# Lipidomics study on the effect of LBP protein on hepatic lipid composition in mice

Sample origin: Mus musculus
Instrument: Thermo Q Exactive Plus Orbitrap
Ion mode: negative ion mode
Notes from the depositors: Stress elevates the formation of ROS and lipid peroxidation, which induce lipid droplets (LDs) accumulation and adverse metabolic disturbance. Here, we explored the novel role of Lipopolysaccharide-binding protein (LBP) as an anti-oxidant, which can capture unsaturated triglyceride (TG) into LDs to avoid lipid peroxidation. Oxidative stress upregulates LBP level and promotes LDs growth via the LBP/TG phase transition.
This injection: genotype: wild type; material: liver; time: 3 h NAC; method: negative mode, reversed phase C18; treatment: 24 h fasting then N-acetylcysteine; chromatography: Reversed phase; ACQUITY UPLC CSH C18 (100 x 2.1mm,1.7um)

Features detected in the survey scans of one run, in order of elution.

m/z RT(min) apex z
771.6408 13.27 3.8e5 1
774.5268 13.27 3.7e5 1
787.5428 13.27 3.4e5 -
726.5396 13.27 3.4e5 1
734.6304 13.27 3.4e5 1
786.6292 13.27 3.3e5 1
791.5387 13.27 3.1e5 1
940.7983 13.27 3.0e5 1
826.6336 13.27 2.7e5 1
730.6477 13.27 2.7e5 -
1302.2197 13.27 2.3e5 1
778.6582 13.27 1.7e5 -
789.5491 13.27 1.5e5 -
722.6294 13.27 1.5e5 -
717.6187 13.27 1.3e5 -
261.1342 13.27 1.2e5 -
743.6296 13.27 1.1e5 -
242.9433 13.27 9.6e4 -
315.2538 13.27 9.2e4 -
239.1286 13.27 9.2e4 -
257.1757 13.27 8.5e4 -
446.9056 13.27 8.3e4 -
698.6296 13.29 5.4e5 1
882.7033 13.29 2.5e5 -
301.2235 13.29 2.4e5 -
760.6677 13.29 2.0e5 -
225.1128 13.29 1.3e5 -
216.0062 13.29 1.0e5 -
688.6051 13.29 9.1e4 -
207.1022 13.29 6.4e4 -
520.9101 13.31 1.8e5 -
283.2640 13.31 8.9e4 -
656.8870 13.31 8.2e4 -
223.0972 13.31 7.1e4 -
800.6179 13.33 5.5e5 1
761.5269 13.33 1.3e5 -
1305.1979 13.33 1.0e5 -
442.8938 13.33 7.1e4 -
886.5545 13.33 5.9e4 -
705.6147 13.36 7.2e5 1
700.5260 13.36 2.6e5 1
708.6147 13.36 2.3e5 -
850.6303 13.36 2.2e5 1
778.5888 13.36 1.8e5 1
914.7811 13.36 1.7e5 1
1083.7646 13.36 1.4e5 1
765.5221 13.36 1.4e5 -
1278.1819 13.36 1.3e5 -
754.6538 13.36 9.6e4 -
341.2695 13.36 9.1e4 -
221.1179 13.36 7.7e4 -
209.0815 13.36 7.0e4 -
214.4290 13.36 6.4e4 -
213.0765 13.36 5.9e4 -
992.6647 13.38 7.6e5 1
810.6812 13.38 4.2e5 1
719.6418 13.38 3.3e5 -
748.5117 13.38 2.6e5 -
214.1722 13.38 2.6e5 -
914.6453 13.38 2.2e5 1
1060.6516 13.38 1.9e5 1
214.4231 13.38 1.4e5 -
895.7002 13.38 1.3e5 -
378.9182 13.38 1.2e5 -
214.1785 13.38 1.1e5 -
207.0658 13.38 1.0e5 -
831.5959 13.38 7.1e4 -
970.6668 13.40 2.5e5 1
1207.7168 13.40 9.4e4 -
215.0919 13.40 6.0e4 -
728.6414 13.43 5.7e5 1
796.6293 13.43 1.6e5 -
842.6182 13.43 6.3e4 -
827.5644 13.43 6.2e4 -
929.6954 13.45 2.3e5 1
1028.7708 13.45 2.1e5 1
740.6423 13.45 1.2e5 -
719.6152 13.45 8.3e4 -
997.6828 13.45 7.4e4 1
746.6325 13.45 6.3e4 -
670.5823 13.47 3.2e5 1
1033.7507 13.47 2.5e5 -
1032.7577 13.47 1.3e5 -
271.1915 13.47 6.8e4 -
805.6151 13.49 5.1e4 -
942.6883 13.52 7.4e5 1
864.6712 13.52 6.6e5 1
828.6931 13.52 2.3e5 1
1010.6771 13.52 1.9e5 1
891.6902 13.52 1.4e5 1
988.6784 13.52 8.8e4 -
1078.6659 13.52 8.1e4 1
215.0189 13.52 6.3e4 -
902.6858 13.54 2.4e5 1
826.6335 13.54 1.4e5 1
941.6959 13.56 2.2e5 -
1009.6858 13.56 9.9e4 -
954.6875 13.61 2.8e5 1
215.0216 13.61 6.1e4 -
876.6694 13.64 3.1e5 1
1059.7644 13.64 2.0e5 1
840.6938 13.64 8.9e4 -
900.7142 13.64 8.8e4 -
772.6690 13.64 8.1e4 1
648.6297 13.64 7.4e4 -
1022.6758 13.64 6.4e4 -
1004.7704 13.64 5.2e4 1
711.6260 13.66 9.3e5 1
762.6228 13.66 8.7e5 1
1077.7354 13.66 2.2e5 1
733.6458 13.66 1.2e5 -
1145.7226 13.66 8.7e4 1
728.5581 13.66 8.6e4 -
776.5434 13.66 7.9e4 -
794.5978 13.68 7.6e5 -
672.5898 13.68 3.5e5 -
749.6110 13.68 2.6e5 -
983.7336 13.68 2.2e5 1
796.6018 13.68 1.5e5 -
719.6316 13.68 7.6e4 -
1028.7704 13.71 8.8e5 1
782.5978 13.71 7.6e5 1
736.6078 13.71 7.0e5 1
1096.7579 13.71 8.9e4 1
918.7260 13.71 6.0e4 -
1233.7340 13.71 5.7e4 -
704.5396 13.71 5.6e4 -
848.6758 13.73 3.7e5 1
926.6928 13.73 3.1e5 1
738.6618 13.73 1.2e5 1
972.6821 13.73 8.3e4 1
994.6810 13.73 6.4e4 -
696.6076 13.78 9.2e5 -
820.6139 13.78 6.9e5 1
723.6267 13.78 6.3e5 -
774.6246 13.78 4.6e5 1
852.6456 13.78 6.4e4 -
702.6178 13.80 4.7e5 1
826.6246 13.80 4.0e5 1
780.6351 13.80 3.3e5 -
729.6371 13.80 2.7e5 1
1054.7860 13.80 2.4e5 1
1103.7512 13.80 1.3e5 1
1123.7792 13.80 1.0e5 -
758.6070 13.80 1.0e5 -
705.6194 13.80 9.3e4 -
873.6438 13.80 5.3e4 -
814.6336 13.83 1.6e5 1
784.6246 13.83 9.6e4 1
860.6954 13.83 8.7e4 -
1171.7396 13.83 6.0e4 1
301.2209 13.83 5.2e4 -
666.6396 13.83 5.1e4 -
634.6145 13.85 7.9e5 1
719.6304 13.85 5.6e5 1
714.5410 13.85 3.0e5 1
762.5305 13.85 3.0e5 1
792.6025 13.85 2.9e5 1
708.6130 13.85 1.3e5 -
1306.2134 13.85 1.3e5 -
722.6311 13.85 1.2e5 -
928.7996 13.85 9.3e4 -
775.5421 13.85 9.1e4 -
929.8021 13.85 8.8e4 -
680.3006 13.85 7.9e4 -
769.5080 13.85 7.9e4 1
239.0921 13.85 5.4e4 -
870.7042 13.87 8.1e5 1
724.6482 13.87 2.6e5 1
680.5648 13.87 1.9e5 -
718.6465 13.87 1.3e5 -
779.5372 13.87 1.1e5 -
938.6928 13.87 8.5e4 1
734.6310 13.87 7.3e4 -
710.6313 13.90 2.7e5 1
214.1446 13.90 6.5e4 -
942.7180 13.92 9.7e4 1
700.5985 13.92 9.6e4 1
890.6862 13.94 2.8e5 1
742.6579 13.94 1.2e5 1
754.6573 13.94 1.1e5 1
732.6308 13.94 7.5e4 -
958.6741 13.94 5.5e4 -
875.7219 13.94 5.2e4 -
786.6387 13.96 5.5e4 1
555.4784 13.99 2.6e5 1
696.6076 13.99 1.5e5 -
588.8982 13.99 1.3e5 -
1085.7796 13.99 1.0e5 1
387.1145 13.99 5.2e4 -
713.5753 14.01 9.3e5 1
265.1478 14.01 6.9e5 1
248.9613 14.01 4.1e5 -
1004.7704 14.01 3.5e5 1
316.9477 14.01 3.5e5 -
984.6898 14.01 3.1e5 1
208.0646 14.01 2.7e5 -
384.9353 14.01 2.5e5 -
452.9228 14.01 2.5e5 -
712.5788 14.01 1.9e5 -
